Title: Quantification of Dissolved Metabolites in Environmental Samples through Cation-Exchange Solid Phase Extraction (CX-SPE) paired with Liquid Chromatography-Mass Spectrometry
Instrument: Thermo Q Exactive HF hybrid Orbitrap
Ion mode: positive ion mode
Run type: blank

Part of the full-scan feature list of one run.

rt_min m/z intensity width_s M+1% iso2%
4.76 283.165 1.9e4 19 - -
4.76 245.113 1.7e4 7 - -
4.76 67.030 1.7e4 6 - -
4.76 385.197 1.7e4 8 - -
4.78 136.076 2.1e4 67 - -
4.78 108.056 2.0e4 27 - -
4.78 302.138 1.8e4 16 - -
4.78 493.327 1.7e4 4 - -
4.80 405.199 8.5e4 115 28 -
4.80 162.103 3.0e4 38 - -
4.80 252.138 2.1e4 51 - -
4.80 384.157 1.9e4 20 - -
4.80 226.211 1.9e4 22 - -
4.80 304.176 1.7e4 8 - -
4.80 532.439 1.4e4 15 - -
4.81 258.243 1.9e4 15 - -
4.81 410.374 1.9e4 10 - -
4.81 164.118 1.6e4 6 - -
4.83 134.118 4.0e4 32 - -
4.83 382.201 1.9e4 8 - -
4.83 255.207 1.9e4 9 - -
4.83 162.066 1.7e4 7 - -
4.83 233.915 1.7e4 7 - -
4.84 213.094 1.3e5 60 - -
4.84 261.160 2.4e4 25 - -
4.84 369.102 1.6e4 6 - -
4.86 193.159 2.0e4 32 - -
4.86 316.176 2.0e4 10 - -
4.87 102.067 2.8e4 47 - -
4.87 312.041 1.8e4 8 - -
4.89 105.045 1.1e5 6 - -
4.89 355.102 2.6e4 8 - -
4.89 177.113 2.2e4 12 - -
4.89 397.398 1.7e4 6 - -
4.91 385.197 2.1e4 6 - -
4.91 163.123 1.9e4 6 - -
4.91 127.125 1.6e4 6 - -
4.92 136.971 2.3e4 45 - -
4.92 152.071 1.9e4 8 - -
4.92 308.197 1.9e4 11 - -
4.94 140.107 2.4e4 37 - -
4.94 110.080 1.9e4 11 - -
4.94 217.107 1.8e4 5 - -
4.94 216.124 1.6e4 6 - -
4.95 143.118 2.3e4 8 - -
4.95 164.093 1.9e4 7 - -
4.95 452.321 1.5e4 6 - -
4.95 95.050 1.5e4 6 - -
4.97 294.133 2.3e4 7 - -
4.97 230.118 2.1e4 10 - -
4.98 401.248 5.2e4 52 - -
4.98 540.535 3.1e4 51 - -
4.98 316.175 2.5e4 25 - -
4.98 371.229 2.3e4 99 - -
4.98 484.177 2.3e4 22 - -
4.98 139.098 2.1e4 27 - -
4.98 337.184 1.7e4 8 - -
4.98 708.511 1.7e4 8 - -
5.00 411.260 3.3e4 36 - -
5.00 225.123 2.5e4 11 - -
5.00 113.060 2.0e4 39 - -
5.00 220.169 1.9e4 29 - -
5.01 663.453 2.5e4 53 - -
5.01 198.112 2.4e4 43 - -
5.01 493.327 2.0e4 19 - -
5.01 392.192 2.0e4 13 - -
5.03 111.092 1.3e5 108 - -
5.03 405.053 7.5e4 90 30 -
5.03 343.295 6.7e4 152 - -
5.03 421.233 3.1e4 112 - -
5.03 512.504 2.9e4 62 - -
5.03 436.342 2.7e4 46 - -
5.03 112.040 2.7e4 31 - -
5.03 372.961 2.5e4 29 - -
5.03 149.014 2.4e4 70 - -
5.03 215.103 2.4e4 39 - -
5.03 149.060 1.9e4 12 - -
5.03 140.118 1.7e4 5 - -
5.04 396.395 7.5e4 49 - -
5.04 346.025 5.9e4 14 - -
5.04 157.170 5.3e4 87 - -
5.04 164.118 2.5e4 10 - -
5.04 128.071 2.2e4 5 - -
5.04 170.093 2.0e4 6 - -
5.04 328.202 1.9e4 21 - -
5.04 283.165 1.8e4 12 - -
5.04 209.129 1.6e4 4 - -
5.06 288.290 5.2e4 66 - -
5.06 91.042 2.9e4 64 - -
5.06 247.166 2.6e4 76 - -
5.06 164.107 2.2e4 16 - -
5.06 108.056 2.2e4 9 - -
5.07 492.324 6.1e4 278 - -
5.07 95.037 2.8e4 18 - -
5.07 101.108 2.2e4 24 - -
5.07 358.234 2.2e4 12 - -
5.07 215.088 2.1e4 7 - -
5.07 256.264 2.1e4 19 - -
5.07 153.066 2.0e4 15 - -
5.07 67.030 1.8e4 6 - -
5.09 154.097 1.2e5 17 - -
5.09 223.977 6.1e4 240 - -
5.09 489.010 6.1e4 18 - -
5.09 191.082 4.1e4 11 - -
5.09 339.264 3.6e4 39 - -
5.09 119.061 2.7e4 47 - -
5.09 532.439 2.6e4 17 - -
5.09 132.041 2.5e4 8 - -
5.09 156.102 2.4e4 7 - -
5.09 410.183 2.2e4 12 - -
5.09 251.985 2.2e4 76 - -
5.09 302.138 2.1e4 8 - -
5.09 398.994 1.8e4 7 - -
5.09 255.207 1.8e4 19 - -
5.11 141.047 1.2e5 22 - -
5.11 292.014 5.9e4 250 - -
5.11 96.290 5.7e4 8 - -
5.11 79.042 3.3e4 86 - -
5.11 289.176 2.8e4 16 - -
5.11 227.293 2.7e4 21 - -
5.11 268.155 2.2e4 17 - -
5.11 88.022 2.2e4 48 - -
5.11 211.169 2.0e4 18 - -
5.11 138.055 2.0e4 26 - -
5.11 427.108 1.8e4 4 - -
5.11 61.068 1.7e4 6 - -
5.12 95.801 6.6e4 9 - -
5.12 212.900 3.1e4 55 - -
5.12 123.941 2.9e4 19 - -
5.12 318.300 2.1e4 5 - -
5.14 394.234 4.0e4 33 - -
5.14 297.160 3.9e4 90 - -
5.14 680.994 3.7e4 20 - -
5.14 323.175 3.5e4 13 - -
5.14 371.327 2.4e4 22 - -
5.14 245.113 2.3e4 7 - -
5.14 399.347 2.0e4 21 - -
5.14 620.943 2.0e4 10 - -
5.14 452.322 2.0e4 10 - -
5.14 209.129 2.0e4 38 - -
5.15 404.032 1.4e5 20 - -
5.15 123.081 3.2e4 46 - -
5.15 145.986 2.6e4 15 - -
5.15 536.165 2.1e4 11 - -
5.17 615.120 7.6e4 20 - -
5.17 424.598 4.4e4 15 - -
5.17 897.853 4.1e4 18 - -
5.17 277.922 3.0e4 16 - -
5.17 313.143 2.8e4 83 - -
5.17 345.181 2.8e4 215 - -
5.17 216.095 2.6e4 21 - -
5.17 403.234 2.5e4 98 - -
5.17 397.398 2.4e4 11 - -
5.17 439.210 2.4e4 28 - -
5.17 150.091 2.3e4 14 - -
5.17 252.138 2.2e4 17 - -
5.17 258.243 2.2e4 12 - -
5.17 234.185 2.0e4 6 - -
5.17 105.070 1.9e4 15 - -
5.18 313.176 1.1e5 434 - -
5.18 228.123 1.0e5 268 - -
5.18 678.997 8.2e4 19 - -
5.18 146.081 7.3e4 18 - -
5.18 384.222 6.8e4 121 - -
5.18 382.110 3.3e4 17 - -
5.18 331.201 3.1e4 221 - -
5.18 531.144 3.1e4 20 - -
5.18 106.065 2.9e4 7 - -
5.18 382.201 2.7e4 32 - -
5.18 140.071 2.5e4 74 - -
5.18 572.631 2.5e4 17 - -
5.18 591.403 2.3e4 6 - -
5.18 161.096 2.2e4 30 - -
5.18 154.086 1.9e4 9 - -
5.20 365.207 1.2e5 277 24 -
5.20 192.945 6.8e4 18 - -
5.20 700.097 4.3e4 16 - -
5.20 335.029 3.5e4 17 - -
5.20 68.050 3.3e4 60 - -
5.20 680.480 3.0e4 191 - -
5.20 127.050 2.7e4 68 - -
5.20 121.029 2.7e4 304 - -
5.20 312.041 2.5e4 8 - -
5.20 167.082 2.4e4 16 - -
5.20 136.076 2.3e4 51 - -
5.20 261.160 2.2e4 39 - -
5.20 207.124 2.1e4 9 - -
5.20 173.071 2.0e4 43 - -
5.20 358.234 1.6e4 10 - -
5.22 487.654 3.9e4 21 - -
5.22 148.993 3.8e4 19 - -
5.22 158.081 3.0e4 71 - -
5.22 420.006 2.6e4 18 - -
5.22 288.144 2.6e4 64 - -
5.22 226.053 2.6e4 76 - -
5.22 100.087 2.3e4 46 - -
5.22 82.053 2.0e4 15 - -
5.22 340.122 2.0e4 12 - -
5.22 166.080 1.9e4 16 - -
5.22 140.107 1.8e4 9 - -
